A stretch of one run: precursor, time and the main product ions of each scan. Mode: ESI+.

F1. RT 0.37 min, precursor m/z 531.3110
112.896  4, 120.965  7, 186.994  15, 202.968  40, 268.830  5, 268.997  29, 276.901  4, 284.972  100,
292.874  6, 366.975  22, 433.006  10, 448.978  58, 516.012  4, 516.837  4

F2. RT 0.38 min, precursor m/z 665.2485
276.902  41, 278.898  80, 284.973  44, 292.875  100, 294.873  66, 300.945  41, 316.918  44, 440.912  49,
442.906  73, 524.909  58, 604.919  61, 606.744  49, 606.911  54, 665.256  58

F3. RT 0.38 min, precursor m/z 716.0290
136.940  56, 218.944  57, 234.917  53, 292.876  100, 294.876  65, 300.950  47, 316.917  80, 464.954  47,
536.019  54, 606.906  38, 617.970  39, 664.914  39, 665.401  64, 665.430  53

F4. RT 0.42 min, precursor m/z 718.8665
136.938  45, 218.943  54, 292.873  79, 300.946  58, 316.919  70, 318.918  80, 456.880  45, 482.924  41,
498.898  60, 538.882  42, 554.855  54, 580.902  89, 678.877  86, 718.865  100

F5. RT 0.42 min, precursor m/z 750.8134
218.941  24, 292.876  100, 300.948  23, 316.921  39, 456.887  22, 472.854  33, 554.856  36, 562.930  27,
570.830  37, 580.896  24, 652.830  29, 678.877  32, 718.866  35, 750.808  57

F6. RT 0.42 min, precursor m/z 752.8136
136.939  31, 292.875  100, 294.873  49, 316.920  47, 472.857  54, 480.924  29, 554.853  40, 556.861  35,
570.827  51, 572.824  31, 580.906  41, 654.826  38, 750.819  54, 752.807  63

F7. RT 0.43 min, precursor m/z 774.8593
136.939  31, 218.942  32, 234.917  34, 292.876  31, 300.946  43, 316.920  90, 398.923  32, 480.925  33,
496.900  73, 578.901  56, 594.874  57, 676.880  54, 752.806  48, 774.854  100

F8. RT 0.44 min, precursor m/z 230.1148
113.849  5, 128.954  7, 195.135  23, 213.147  10, 230.114  100

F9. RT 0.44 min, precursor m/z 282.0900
119.091  7, 133.064  6, 134.075  6, 135.081  19, 136.080  6, 195.140  10, 200.053  11, 200.069  29,
212.126  31, 212.134  7, 213.147  19, 230.116  54, 230.144  17, 282.088  100

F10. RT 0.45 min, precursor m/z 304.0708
113.060  7, 139.942  7, 202.968  100, 230.112  7, 262.984  5, 282.088  18, 282.102  8, 284.970  68,
285.102  6, 285.114  7, 285.129  6, 286.130  8, 287.216  9, 304.070  66

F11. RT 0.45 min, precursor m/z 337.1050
136.940  46, 138.942  7, 176.873  3, 218.942  52, 234.915  26, 256.980  3, 304.070  7, 316.921  34,
317.077  12, 317.136  15, 317.176  3, 317.213  6, 319.855  3, 337.106  100

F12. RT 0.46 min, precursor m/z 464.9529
136.940  28, 202.967  5, 218.942  9, 218.957  4, 284.974  8, 300.944  26, 316.918  7, 337.110  6,
405.061  4, 428.945  3, 431.200  5, 431.275  100, 449.287  3, 464.952  16

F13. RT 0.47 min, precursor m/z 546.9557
136.939  60, 202.970  32, 218.941  69, 234.918  25, 284.973  53, 300.942  65, 316.922  75, 431.280  100,
464.946  24, 465.143  32, 465.268  54, 481.163  22, 481.196  16, 481.300  16

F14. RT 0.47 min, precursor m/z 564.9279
136.939  43, 284.981  32, 300.941  60, 316.918  56, 431.273  100, 464.956  46, 469.241  41, 485.206  31,
504.893  82, 529.209  54, 546.955  41, 547.226  71, 547.299  44, 547.350  88

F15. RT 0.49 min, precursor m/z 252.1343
142.065  16, 160.073  15, 169.087  7, 176.072  10, 179.050  8, 179.077  12, 184.069  8, 184.112  9,
188.069  63, 219.168  9, 226.184  13, 235.170  12, 244.135  38, 252.134  100

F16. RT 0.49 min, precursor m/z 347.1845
121.065  7, 138.937  4, 166.952  7, 252.139  8, 263.178  4, 265.037  5, 267.171  4, 277.083  100,
277.118  6, 277.174  12, 277.216  19, 303.033  15, 315.137  5, 347.184  62

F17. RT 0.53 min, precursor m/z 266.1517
130.064  6, 132.082  5, 133.064  6, 164.074  3, 188.070  4, 244.137  7, 249.118  29, 250.182  15,
261.064  3, 261.111  37, 261.140  2, 266.150  100

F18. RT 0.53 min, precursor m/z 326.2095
59.052  3, 88.113  3, 157.069  3, 261.107  5, 265.311  4, 266.105  2, 266.121  1, 266.153  42,
266.179  1, 284.157  4, 309.226  13, 326.208  100

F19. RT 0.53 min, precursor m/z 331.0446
56.965  7, 174.047  4, 175.136  4, 225.060  8, 243.065  9, 261.107  7, 266.152  34, 269.043  7,
287.053  22, 296.230  12, 305.066  20, 309.226  8, 326.209  100, 331.047  47

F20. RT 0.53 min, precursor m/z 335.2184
243.062  31, 253.127  29, 261.114  19, 266.154  41, 287.053  36, 296.230  24, 305.064  26, 326.208  100,
326.238  29, 331.042  90, 331.118  21, 331.150  16, 331.211  63, 335.220  49

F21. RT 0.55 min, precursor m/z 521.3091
175.131  3, 233.173  2, 437.191  22, 439.199  5, 453.169  2, 459.179  2, 469.164  4, 473.262  50,
483.351  15, 500.210  1, 500.277  1, 500.303  2, 500.377  23, 521.309  100

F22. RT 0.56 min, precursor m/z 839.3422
425.136  26, 453.168  100, 521.306  3, 839.341  12

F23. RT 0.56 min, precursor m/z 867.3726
425.137  2, 451.723  3, 453.167  100, 454.058  6, 454.245  5, 454.382  5, 454.411  4, 454.557  14,
454.723  6, 454.881  5, 455.059  4, 867.371  23

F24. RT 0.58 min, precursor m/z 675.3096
119.085  1, 261.102  1, 415.213  3, 437.193  100, 453.166  15, 455.165  2, 459.293  1, 460.262  2,
502.316  38, 514.704  2, 516.280  1, 516.330  74, 516.383  1, 675.312  8

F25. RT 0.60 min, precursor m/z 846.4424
119.085  13, 135.080  5, 281.139  11, 295.118  3, 397.201  3, 413.889  2, 415.211  100, 430.860  1,
432.238  46, 453.167  1, 846.443  28

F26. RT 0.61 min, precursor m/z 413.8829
189.166  3, 215.179  3, 229.194  4, 243.211  3, 247.167  3, 261.189  3, 275.201  4, 321.258  4,
339.269  8, 357.278  100, 375.288  11, 397.194  5, 410.162  5, 410.331  23

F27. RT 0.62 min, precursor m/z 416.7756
91.054  2, 115.054  3, 116.058  1, 117.070  3, 119.085  100, 120.089  44, 121.092  5, 129.055  2,
133.064  5, 135.080  9, 136.083  4, 281.136  3, 295.123  1, 415.212  78

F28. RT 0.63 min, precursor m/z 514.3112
100.112  9, 119.085  6, 135.081  2, 281.140  2, 415.213  6, 454.171  100, 472.169  1, 488.302  11,
514.318  36

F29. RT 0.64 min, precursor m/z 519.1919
135.080  1, 415.212  5, 437.194  100, 453.169  2, 453.976  1, 454.171  58, 459.176  4, 472.173  2,
479.223  1, 488.259  1, 488.300  7, 514.183  14, 514.318  46, 519.191  11

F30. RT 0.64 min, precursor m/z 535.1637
415.217  3, 437.193  48, 451.722  1, 453.167  100, 454.173  12, 459.178  2, 472.179  1, 514.186  4,
514.318  12, 519.183  1, 519.201  4, 519.331  8, 535.165  8

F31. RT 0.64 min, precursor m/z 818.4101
119.086  10, 135.081  3, 281.138  5, 387.185  13, 404.209  9, 415.212  58, 432.238  32, 437.195  28,
453.167  100, 454.168  6, 514.319  4, 519.208  2, 535.167  10, 535.323  3

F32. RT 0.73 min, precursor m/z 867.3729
451.722  3, 453.166  100, 454.058  3, 454.245  5, 454.382  3, 454.411  2, 454.557  12, 454.723  3,
454.881  3, 455.058  2, 867.371  25

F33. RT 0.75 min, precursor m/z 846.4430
119.086  9, 135.081  3, 281.139  7, 295.118  1, 397.202  1, 415.212  100, 432.239  36, 846.444  17

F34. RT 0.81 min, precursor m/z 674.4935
59.051  9, 175.133  21, 233.173  14, 291.215  9, 349.263  12, 415.211  100, 437.192  23, 451.209  17,
452.208  10, 453.164  13, 459.277  30, 614.177  18, 614.198  6, 657.478  60

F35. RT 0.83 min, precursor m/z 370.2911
83.051  3, 85.029  8, 175.016  2, 191.179  3, 228.052  1, 257.058  2, 258.059  3, 311.220  5,
311.243  1, 313.120  7, 314.123  31, 317.198  1, 353.182  2, 370.295  100

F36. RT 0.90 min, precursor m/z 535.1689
260.993  6, 337.024  14, 393.085  41, 437.192  8, 449.148  100, 451.733  1, 453.167  70, 466.174  2,
475.148  14, 509.202  4, 517.384  1, 522.239  14, 522.355  1, 535.164  14

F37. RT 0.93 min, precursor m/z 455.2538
59.062  38, 418.219  5, 435.159  70, 435.254  2, 438.234  2, 438.354  3, 455.255  100

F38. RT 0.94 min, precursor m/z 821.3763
407.129  7, 407.184  89, 407.289  1, 423.156  11, 435.157  3, 436.162  1, 437.194  100, 453.168  38,
455.170  40, 455.252  14, 455.378  1, 479.238  2, 821.388  39

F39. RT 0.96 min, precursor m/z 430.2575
88.113  2, 119.087  2, 133.064  100, 133.098  2, 251.128  71, 279.121  6, 350.101  5, 385.202  9,
395.189  3, 406.161  6, 413.197  7, 415.210  11, 423.156  75, 430.259  43

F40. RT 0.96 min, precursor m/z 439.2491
119.085  100, 133.064  57, 151.074  5, 251.128  92, 261.110  34, 305.176  5, 385.203  22, 395.211  7,
406.165  8, 413.193  11, 423.158  45, 430.259  86, 430.328  10, 439.243  27

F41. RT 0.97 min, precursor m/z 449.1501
133.066  7, 251.126  11, 260.994  5, 261.112  8, 337.025  36, 393.086  64, 423.160  14, 430.264  19,
439.141  7, 439.160  4, 439.199  100, 439.246  23, 439.318  8, 449.149  75

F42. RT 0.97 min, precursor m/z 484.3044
88.112  47, 260.995  3, 327.200  5, 337.024  10, 393.085  20, 413.340  3, 430.273  3, 439.194  5,
449.149  22, 449.204  3, 449.368  7, 467.363  7, 467.376  4, 484.306  100

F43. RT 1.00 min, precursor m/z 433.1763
119.085  43, 120.089  22, 133.064  11, 134.067  5, 135.080  21, 136.083  12, 251.128  4, 281.139  8,
282.142  11, 392.168  3, 398.204  3, 415.211  4, 416.215  100, 433.177  4

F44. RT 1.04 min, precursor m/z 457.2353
59.062  74, 88.111  15, 119.085  43, 133.100  36, 135.079  22, 159.116  11, 161.131  100, 198.990  23,
355.216  55, 373.223  28, 397.261  11, 415.238  13, 415.269  11, 440.261  47

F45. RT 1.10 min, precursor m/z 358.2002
59.063  9, 149.022  12, 152.063  8, 173.131  19, 274.978  10, 277.087  10, 292.985  43, 313.145  23,
319.231  10, 341.093  100, 341.178  11, 351.102  20, 351.194  9, 358.197  33

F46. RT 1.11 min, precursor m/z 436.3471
149.024  17, 223.168  16, 289.209  16, 292.986  20, 341.092  23, 341.280  13, 358.203  13, 358.276  13,
359.295  16, 373.310  11, 383.293  39, 401.307  38, 419.315  70, 436.343  100

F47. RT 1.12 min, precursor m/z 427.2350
59.062  37, 88.114  4, 119.086  9, 133.064  10, 149.024  8, 177.133  5, 233.116  4, 234.119  6,
263.135  4, 383.297  27, 391.160  5, 391.190  15, 401.197  9, 401.295  100

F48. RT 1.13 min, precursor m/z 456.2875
59.062  24, 60.063  5, 88.112  10, 156.137  31, 391.192  12, 397.196  10, 401.283  13, 401.303  19,
401.324  16, 427.235  27, 427.284  5, 427.321  5, 427.367  7, 456.289  100

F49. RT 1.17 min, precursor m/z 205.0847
121.019  2, 139.055  2, 142.065  6, 149.023  30, 154.067  5, 161.048  5, 166.068  7, 167.075  53,
168.080  18, 180.083  8, 182.095  66, 198.126  100

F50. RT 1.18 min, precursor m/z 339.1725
149.022  28, 177.089  5, 195.016  9, 205.089  7, 219.055  6, 274.274  100, 279.095  6, 279.156  17,
283.115  9, 289.205  10, 307.245  4, 321.242  32, 324.218  29, 339.174  7

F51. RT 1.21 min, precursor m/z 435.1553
119.086  2, 209.105  4, 263.133  3, 397.202  18, 399.208  9, 399.245  5, 399.264  5, 399.327  24,
417.847  2, 419.183  78, 419.221  6, 419.268  4, 419.320  12, 435.155  100

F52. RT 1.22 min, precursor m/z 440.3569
133.066  6, 133.085  7, 177.110  4, 273.146  5, 283.169  4, 397.202  10, 399.206  6, 399.244  7,
399.328  8, 419.182  42, 423.329  16, 435.158  100, 438.035  4, 440.358  29

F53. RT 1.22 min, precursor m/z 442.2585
119.085  15, 133.065  12, 135.079  11, 199.112  8, 207.101  9, 263.127  28, 283.174  5, 397.201  100,
419.182  10, 423.331  11, 435.158  31, 440.282  11, 440.355  9, 442.257  27

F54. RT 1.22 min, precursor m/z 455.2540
59.061  58, 119.090  4, 135.078  5, 207.102  5, 263.128  17, 397.199  100, 419.176  8, 423.329  8,
435.155  16, 435.183  4, 440.360  6, 442.260  28, 442.351  33, 455.257  31

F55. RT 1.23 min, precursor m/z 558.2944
104.107  2, 146.982  4, 162.955  4, 337.276  10, 359.259  3, 457.233  2, 483.247  40, 499.222  21,
516.306  3, 525.178  2, 532.278  3, 542.323  100, 542.427  2, 558.296  100

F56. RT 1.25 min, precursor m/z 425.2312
60.083  9, 85.032  12, 133.065  100, 141.093  14, 159.120  16, 249.114  15, 291.161  48, 351.095  15,
352.096  13, 365.257  32, 407.154  17, 422.973  10, 423.003  13, 425.230  16

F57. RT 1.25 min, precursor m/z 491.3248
104.109  2, 124.998  3, 184.072  47, 258.105  3, 299.261  2, 424.339  10, 425.348  5, 448.340  46,
464.311  7, 480.780  1, 482.202  6, 482.323  100, 482.403  2, 491.323  50

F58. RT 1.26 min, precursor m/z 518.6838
184.073  52, 327.206  13, 415.199  12, 448.340  27, 448.362  7, 464.308  10, 482.217  7, 482.322  95,
491.232  13, 491.326  60, 494.334  10, 500.320  12, 512.336  100, 512.399  10

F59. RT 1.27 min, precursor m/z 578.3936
104.107  2, 184.073  22, 451.167  1, 502.331  4, 507.249  13, 520.340  100, 552.333  1, 566.320  17,
570.348  21, 578.393  10

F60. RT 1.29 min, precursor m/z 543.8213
86.097  3, 104.108  16, 125.000  4, 184.073  100, 258.110  2, 484.251  2, 494.325  5, 526.328  33

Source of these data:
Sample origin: Mus musculus
Study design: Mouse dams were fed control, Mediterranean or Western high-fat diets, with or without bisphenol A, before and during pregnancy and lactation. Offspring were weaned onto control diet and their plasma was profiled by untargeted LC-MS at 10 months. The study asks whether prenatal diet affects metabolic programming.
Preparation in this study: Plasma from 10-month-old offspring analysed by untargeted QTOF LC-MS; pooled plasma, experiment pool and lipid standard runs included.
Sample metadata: treatment: maternal Mediterranean diet plus BPA; time: 10 months; material: plasma
Project: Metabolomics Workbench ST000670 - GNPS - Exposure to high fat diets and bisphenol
